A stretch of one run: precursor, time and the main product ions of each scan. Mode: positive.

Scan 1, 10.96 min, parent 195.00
67.0548	692
77.0377	680
79.0531	376
81.0756	349
93.0682	999
95.0482	275
131.0844	242
135.0746	246
135.1058	246
135.1165	409
149.1343	258
163.0668	270
167.0720	455
177.1308	281

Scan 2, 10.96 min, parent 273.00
69.0691	350
79.0575	999
93.0694	407
107.0924	581
113.9625	600
143.0821	504
149.1256	515
199.1529	198
203.1076	801

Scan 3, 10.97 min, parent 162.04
58.9441	77
68.0480	82
70.0646	63
73.0278	999
116.0698	583
144.0699	45

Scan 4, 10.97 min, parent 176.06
55.9339	939
176.0563	999

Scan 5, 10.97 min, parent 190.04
131.8995	999

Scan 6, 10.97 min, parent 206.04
160.0998	999

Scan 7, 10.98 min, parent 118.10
55.9338	209
56.9395	31
58.0646	999
58.0862	23
59.0726	341
61.9270	40
71.9283	322
72.9354	537
89.9381	111

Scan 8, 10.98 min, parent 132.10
55.9334	49
62.9286	361
62.9795	155
71.9304	276
72.9348	999
73.9359	531
89.9408	370
90.9017	341
90.9412	660

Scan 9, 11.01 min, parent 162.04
57.9355	56
70.0654	139
73.0269	999
116.0725	460
131.0732	85

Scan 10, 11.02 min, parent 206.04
133.0831	999

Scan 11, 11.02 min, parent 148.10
61.9251	999

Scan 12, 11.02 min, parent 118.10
55.9336	129
56.0469	25
58.0641	999
59.0726	207
59.9287	17
61.9296	18
71.9286	119
72.9369	423
89.9393	133

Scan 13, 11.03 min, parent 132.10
55.9353	139
61.9279	292
62.9279	788
62.9798	147
71.9285	354
72.9297	999
72.9373	967
73.9385	838
86.0942	86
89.9377	352
90.9016	982
90.9330	89
90.9421	451

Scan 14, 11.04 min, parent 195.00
91.0508	260
93.0708	197
95.0445	199
105.0702	139
111.0766	72
121.0259	610
121.0641	225
135.1139	514
159.1148	257
163.0711	999
167.0711	440
177.0907	815
177.1317	181

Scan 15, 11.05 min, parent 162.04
70.0635	57
73.0286	999
116.0616	55
116.0707	300

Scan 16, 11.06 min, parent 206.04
73.0285	225
160.0903	999
160.0984	666
189.0711	362
197.1107	370

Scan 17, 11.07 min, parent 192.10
192.1442	999

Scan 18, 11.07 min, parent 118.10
55.9342	153
58.0642	999
59.0717	216
59.0808	68
59.9309	21
71.9292	180
72.9382	392
76.9291	15
76.9440	15
89.9410	137

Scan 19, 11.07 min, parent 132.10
55.9319	200
62.9278	315
62.9335	65
71.9338	402
72.9370	999
73.9375	319
89.9379	176
90.9051	314
90.9372	39
90.9441	216
103.9502	126

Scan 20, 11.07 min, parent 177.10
55.9327	64
72.9405	218
93.0348	164
115.0578	686
121.0308	375
131.0909	439
135.9334	398
149.0213	999
149.0312	989
159.0784	753

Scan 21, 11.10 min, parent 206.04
73.0280	999
121.1008	515

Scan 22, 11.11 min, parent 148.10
61.9274	999

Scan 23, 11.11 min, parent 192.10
132.9005	999

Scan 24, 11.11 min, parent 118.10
55.9324	141
58.0646	999
59.0733	313
59.9293	16
71.9291	281
72.9364	858
76.9313	64
89.9393	218
100.9332	21

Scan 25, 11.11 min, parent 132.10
55.9343	292
56.9347	147
61.9291	409
62.9270	310
62.9307	490
71.9318	248
72.9290	389
72.9365	702
73.9368	391
89.9382	999
90.8993	248
90.9354	372
90.9412	186
113.9560	208

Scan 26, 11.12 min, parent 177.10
55.9385	78
65.0367	173
72.9372	493
91.0569	300
94.8963	460
96.9591	52
116.0624	113
116.0723	170
131.0822	300
149.0199	999

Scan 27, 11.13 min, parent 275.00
55.0535	131
67.0539	49
69.0693	123
83.0847	59
97.1018	193
107.0871	75
125.0951	241
135.0788	52
171.1024	538
177.9436	63
199.1305	59
221.1539	75
239.1618	78
257.1738	999

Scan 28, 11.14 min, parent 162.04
57.9359	16
70.0633	54
70.0727	161
73.0289	999
116.0658	138
116.0721	421

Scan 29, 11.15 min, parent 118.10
55.9331	240
58.0646	999
59.0720	291
59.9300	47
61.9253	22
71.9286	159
72.9360	649
76.9303	126
89.9376	173

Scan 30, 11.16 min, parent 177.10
55.9331	765
72.9363	419
91.0521	598
91.0595	234
94.9024	319
117.9368	622
121.0283	270
128.0605	185
131.0848	281
135.9250	191
149.0258	999
159.0789	619
159.0867	310
159.1156	206

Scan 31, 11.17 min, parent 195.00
77.0348	171
79.0535	691
85.0598	60
95.0490	253
107.0844	67
121.0361	71
135.1190	377
137.0943	152
159.1201	82
163.0764	662
165.0693	999
167.0726	335
177.0839	259

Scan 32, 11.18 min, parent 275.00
55.0540	131
67.0522	52
69.0690	129
83.0836	126
93.0731	49
97.1003	223
125.0967	408
135.0824	58
135.1145	48
143.1088	50
171.1028	631
221.1471	62
239.1638	148
257.1743	999

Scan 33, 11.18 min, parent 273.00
59.9302	172
81.0717	450
141.0142	264
141.0871	396
164.8789	999
165.0548	999
169.0865	506
169.1007	145
209.1156	241
213.1588	649
243.1217	866
255.0484	710
255.1634	355
255.1859	355

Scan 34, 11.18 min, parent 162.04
55.9333	29
57.9335	30
70.0648	33
73.0281	999
116.0711	275
144.0623	23

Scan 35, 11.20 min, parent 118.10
55.9346	267
57.8927	69
58.0644	920
59.0721	391
59.9292	23
61.9322	12
71.9290	311
72.9374	999
76.9300	107
89.9395	178

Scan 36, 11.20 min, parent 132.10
55.9328	146
61.9247	384
62.9297	714
71.9288	474
72.9363	999
73.9344	699
86.0990	121
89.9400	247
90.9019	499

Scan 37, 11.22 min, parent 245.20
56.9642	750
60.0169	171
105.0690	226
106.0690	114
128.0561	500
129.0715	502
139.0086	521
169.0965	287
175.8644	586
181.1715	297
185.0989	301
185.1296	301
227.1449	500
227.1747	999

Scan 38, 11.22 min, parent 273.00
113.9689	874
129.0588	697
137.0971	240
148.9890	999
161.0663	519

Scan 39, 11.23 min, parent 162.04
70.0666	147
73.0280	999
98.9603	70
116.0711	271
144.0617	32

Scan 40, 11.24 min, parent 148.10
148.0349	999
148.0882	624
148.1111	562

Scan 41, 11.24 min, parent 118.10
55.9340	215
56.0483	62
56.9387	13
58.0650	999
59.0729	240
59.9314	69
71.9293	270
72.9372	918
76.9338	132
89.9393	192

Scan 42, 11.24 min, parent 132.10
61.9262	147
62.9291	999
63.9260	150
71.9304	320
71.9397	53
72.9301	676
72.9380	373
73.9364	563
89.9373	325
90.9019	479
103.9555	191

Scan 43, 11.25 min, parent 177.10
65.0379	56
72.9338	119
81.0663	251
91.0531	999
93.0272	202
94.8956	136
96.9611	344
121.0300	461
121.0447	307
131.0860	919
135.9246	326
149.0250	818

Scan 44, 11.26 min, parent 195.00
77.0385	999
95.0483	689
121.0292	345
121.0626	518
152.0653	290
162.0726	200
163.0733	501
177.0945	783
179.0892	525

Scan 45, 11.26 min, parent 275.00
55.0198	78
55.0552	181
69.0687	84
83.0852	96
97.1020	306
125.0952	269
131.0777	81
158.9721	108
171.0999	473
172.9895	99
189.1205	142
216.1079	111
217.0192	59
257.1729	999

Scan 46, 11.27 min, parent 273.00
81.0713	341
112.9898	948
122.9805	300
128.9840	246
145.1039	293
156.9730	999
156.9822	271
170.9948	707
172.1305	284
184.9840	331
185.0140	956
227.0425	244
229.0330	327
255.2169	345

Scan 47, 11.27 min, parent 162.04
70.0635	269
72.0455	82
73.0289	999
116.0701	556
129.0626	182
144.0654	39
147.0995	292

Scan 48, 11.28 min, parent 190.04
148.8957	999

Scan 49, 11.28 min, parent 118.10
55.9337	250
56.9407	34
58.0649	999
59.0728	368
59.9300	53
61.9269	36
71.9292	234
72.9365	726
76.9341	20
89.9417	80
92.0619	87

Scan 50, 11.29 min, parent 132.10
55.9331	61
55.9380	122
56.9311	82
62.9287	747
62.9849	43
71.9263	277
72.9343	999
73.9355	608
89.9420	593
90.9050	311
90.9417	319
103.9649	111

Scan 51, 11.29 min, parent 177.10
55.9354	138
65.0375	75
72.9333	39
72.9417	39
91.0536	265
93.0362	178
129.0681	315
131.0794	238
135.9298	189
149.0246	999
159.0854	117

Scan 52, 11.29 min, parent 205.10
89.0397	132
117.0666	302
123.0799	619
149.0232	852
163.0741	178
187.0799	382
205.0981	999

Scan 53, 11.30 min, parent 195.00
55.0547	172
77.0392	543
93.0668	224
95.0478	226
121.0595	85
149.0732	661
153.1185	96
163.0719	593
167.0699	710
177.0869	999

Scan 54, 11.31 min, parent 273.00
110.9710	291
126.9727	312
128.9827	314
140.9868	438
156.9759	999
158.9950	639
159.1144	233
170.9964	844
185.0088	439
187.0223	378
227.0239	521
229.0375	209
255.0925	773
255.2026	221

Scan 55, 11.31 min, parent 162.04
70.0626	67
73.0276	999
77.0354	31
79.0530	32
88.0771	67
116.0715	292
134.0733	103
144.0568	64
144.0691	64
146.0974	86

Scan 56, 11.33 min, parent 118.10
55.9329	211
56.9407	32
58.0646	999
59.0722	296
71.9287	318
72.9366	741
76.9299	28
89.9387	218
116.0545	23

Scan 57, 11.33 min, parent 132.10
55.9330	315
61.9272	44
62.9272	633
71.9270	581
72.9314	432
72.9363	367
73.9373	983
89.9409	160
90.9022	999
90.9394	429
103.9553	401
113.9599	240
114.9627	90

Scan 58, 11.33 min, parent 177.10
55.9336	387
57.9337	197
65.0355	69
65.0452	139
72.9351	331
94.8976	503
100.9323	87
117.9337	421
131.0868	99
135.9231	919
135.9296	151
149.0212	999
149.0343	316

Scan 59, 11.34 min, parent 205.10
119.0865	325
130.9217	681
131.0844	341
135.0443	691
149.0260	999
171.9494	390

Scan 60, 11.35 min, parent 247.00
159.1155	197
187.1551	535
191.1074	216
201.0909	999
229.1416	711
229.1554	356

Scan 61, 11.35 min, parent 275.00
55.0537	154
67.0564	70
69.0683	53
79.0540	63
83.0813	79
97.0999	254
107.0840	59
125.0941	324
171.1022	821
177.9432	57
189.1028	78
239.1575	242
257.0992	91
257.1739	999

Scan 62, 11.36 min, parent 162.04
55.9384	32
57.9332	33
70.0627	90
73.0278	999
78.0404	19
116.0694	542
134.0665	75
144.0696	52

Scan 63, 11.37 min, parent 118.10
55.9344	392
58.0649	961
59.0722	451
59.9300	79
71.9285	295
72.0819	49
72.9369	999
76.9327	67
87.9355	48
89.9408	234
100.9444	26

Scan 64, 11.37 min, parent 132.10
55.9332	282
61.9278	74
62.9278	515
72.9318	464
72.9440	123
73.9377	678
89.9402	295
90.9024	999

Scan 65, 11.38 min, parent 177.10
56.9391	59
65.0392	168
72.9440	356
91.0531	99
91.0608	149
94.8988	406
100.9557	105
115.0607	280
129.0657	296
131.0845	298
135.0816	242
135.9238	365
149.0206	999
159.0796	197

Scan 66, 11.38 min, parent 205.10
91.0567	390
98.9736	136
149.0223	999
177.0717	363

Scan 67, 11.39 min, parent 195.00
77.0386	491
79.0506	139
91.0501	224
95.0472	229
144.0941	282
149.1266	669
152.0627	193
163.0741	999
167.0721	202

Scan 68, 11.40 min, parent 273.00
121.0633	919
143.0835	999
156.0846	261
197.1294	586
255.1555	333

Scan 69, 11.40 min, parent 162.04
55.9329	25
57.9352	26
70.0579	14
70.0683	99
72.0419	29
73.0277	999
99.9704	118
116.0704	324
132.0704	78
134.0684	78
146.0885	122

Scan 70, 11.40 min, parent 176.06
55.9334	999

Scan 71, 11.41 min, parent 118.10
55.9339	180
56.0518	25
56.9403	17
57.9331	17
58.0648	999
59.0722	319
59.9301	65
71.9279	283
72.9378	788
76.9309	60
89.9369	141
98.9622	11

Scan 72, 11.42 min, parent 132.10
62.9281	510
71.9256	881
72.9273	261
72.9353	999
73.9383	662
89.9401	345
90.9023	347
90.9400	474
113.9559	550

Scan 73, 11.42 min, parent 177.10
55.9324	244
59.9323	202
65.0377	158
91.0537	560
94.8998	191
96.9588	193
98.9608	195
131.0825	522
135.9292	304
149.0243	999
151.0512	320
159.1084	165
162.0832	166
177.0998	347

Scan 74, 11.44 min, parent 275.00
55.0540	134
69.0678	72
79.0536	46
83.0845	102
97.1007	197
125.0935	273
171.1010	693
199.1301	49
231.0844	79
231.1048	52
233.1241	53
239.1685	80
257.1706	999
260.1678	111

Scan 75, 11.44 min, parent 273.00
115.0583	517
147.1194	781
155.0967	200
165.0692	413
171.1220	631
199.1101	908
241.0198	999

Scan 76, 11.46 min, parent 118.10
55.9339	175
56.9436	139
58.0645	999
59.0715	300
59.9286	10
71.9288	192
72.0809	11
72.9362	639
76.9351	69
89.9403	177

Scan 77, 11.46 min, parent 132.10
55.9335	169
61.9244	238
62.9287	509
62.9332	120
71.9348	192
72.9354	999
73.9354	487
89.9409	215
90.9080	360
103.9524	539

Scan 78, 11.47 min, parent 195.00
65.0401	231
77.0317	587
79.0524	85
95.0514	372
108.0462	99
119.0889	104
120.0582	105
121.0680	946
135.1174	999
165.0633	552
165.0757	184
167.0849	494
177.1275	508
180.0908	384

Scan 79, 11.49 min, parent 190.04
131.8986	999

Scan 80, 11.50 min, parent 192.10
192.0955	333
192.1434	999

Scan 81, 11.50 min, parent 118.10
55.9339	61
58.0650	999
59.0717	348
71.9292	206
72.9374	522
89.9399	97
98.9595	11

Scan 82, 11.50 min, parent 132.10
62.9275	577
71.9298	531
72.9312	999
72.9390	419
73.9363	170
90.9415	551

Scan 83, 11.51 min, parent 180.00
73.0296	999

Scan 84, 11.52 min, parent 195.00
57.0704	274
67.0557	85
91.0554	297
95.0474	809
121.0622	456
135.0459	482
135.0779	362
137.0901	121
163.0737	993
163.0816	265
165.0672	999
167.0623	201
177.1044	138
180.0906	834

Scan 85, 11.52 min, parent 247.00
105.0682	373
117.0733	526
125.0940	362
131.0824	278
133.0970	561
145.0987	390
157.9860	305
171.0976	582
183.1285	329
187.1404	443
187.1585	332
211.1527	529
229.1330	368
229.1428	999

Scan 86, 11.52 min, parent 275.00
67.0550	118
93.0721	153
100.9600	210
115.9620	109
116.9640	102
125.0949	122
133.1037	126
139.9882	144
147.1148	131
169.1012	105
171.1029	486
239.1715	104
257.1743	999
266.1311	122

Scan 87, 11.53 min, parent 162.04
70.0645	175
72.0432	56
73.0277	999
116.0688	495
144.0678	462

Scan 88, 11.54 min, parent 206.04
206.1086	400
206.1288	999
206.1542	599

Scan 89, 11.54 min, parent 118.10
55.9338	264
58.0655	999
59.0726	241
59.9317	58
63.9278	20
71.9308	373
72.9372	765
76.9324	148
89.9405	321

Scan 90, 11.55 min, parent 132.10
55.9347	397
62.9287	653
62.9802	149
71.9299	325
72.9344	999
73.9358	679
89.9539	118
90.9037	425
90.9403	699
103.9557	318
113.9592	400

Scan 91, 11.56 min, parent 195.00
57.0730	559
77.0369	406
79.0532	308
81.0678	278
93.0322	149
95.0485	571
121.0258	466
135.1156	999
136.0513	270
149.1333	141
151.0751	95
163.0723	984
167.0670	100
167.0798	498

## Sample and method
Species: Mus musculus
MS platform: ABI Sciex 5600 TripleTOF
Study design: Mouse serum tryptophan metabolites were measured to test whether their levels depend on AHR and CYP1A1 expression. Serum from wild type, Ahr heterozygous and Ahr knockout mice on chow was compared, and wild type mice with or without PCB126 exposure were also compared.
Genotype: Ahr knockout (Ahr-/-)
Treatment: none (chow diet)
Material: serum
Dataset: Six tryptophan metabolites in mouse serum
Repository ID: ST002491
